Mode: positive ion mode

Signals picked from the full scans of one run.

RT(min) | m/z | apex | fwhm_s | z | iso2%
11.24 | 520.342 | 5.9e2 | 20 | - | -
11.88 | 454.295 | 2.8e2 | 31 | 1 | -
11.89 | 496.341 | 1.4e3 | 30 | 1 | 7
12.24 | 522.360 | 2.2e2 | 19 | 1 | -
12.26 | 242.957 | 2.9e2 | 39 | - | -
12.27 | 335.256 | 1.4e3 | 38 | 1 | -
12.28 | 505.171 | 3.3e2 | 39 | 1 | 23
12.29 | 447.252 | 7.8e2 | 38 | - | -
12.30 | 504.174 | 2.3e2 | 14 | - | -
12.32 | 503.173 | 7.1e2 | 38 | - | -
12.42 | 149.024 | 2.6e2 | 27 | - | -
12.44 | 639.287 | 2.6e2 | 26 | 1 | 26
12.68 | 429.242 | 5.0e2 | 39 | - | -
12.76 | 409.276 | 2.3e2 | 27 | - | -
13.01 | 111.019 | 4.5e2 | 21 | - | -
13.29 | 655.284 | 3.8e2 | 21 | - | -
13.39 | 657.296 | 2.6e2 | 32 | - | -
13.40 | 639.288 | 4.5e2 | 23 | - | -
13.58 | 607.262 | 5.9e2 | 17 | 1 | -
13.98 | 671.296 | 3.3e2 | 17 | - | -
14.05 | 263.238 | 2.7e2 | 40 | - | -
14.06 | 279.232 | 5.3e2 | 14 | - | -
14.08 | 242.958 | 2.3e2 | 50 | - | -
14.11 | 505.190 | 6.1e2 | 48 | - | -
14.12 | 507.187 | 3.1e2 | 49 | 1 | -
14.16 | 953.459 | 3.5e2 | 52 | 1 | -
14.16 | 431.257 | 9.8e2 | 61 | - | -
14.16 | 633.422 | 4.4e2 | 14 | 1 | 16
14.17 | 599.418 | 5.2e2 | 13 | - | -
14.17 | 616.418 | 3.5e2 | 14 | - | -
14.17 | 615.413 | 3.2e2 | 15 | - | -
14.18 | 617.426 | 4.2e2 | 14 | 1 | -
14.19 | 449.268 | 8.5e2 | 60 | 1 | -
14.19 | 600.423 | 5.7e2 | 10 | 1 | 13
14.21 | 337.270 | 1.8e3 | 62 | - | -
14.30 | 778.548 | 3.2e2 | 36 | - | -
14.36 | 338.278 | 5.9e2 | 60 | - | -
14.37 | 655.283 | 9.7e2 | 12 | 1 | 16
14.41 | 653.269 | 6.6e2 | 11 | 1 | -
14.53 | 637.272 | 1.1e3 | 11 | 1 | 17
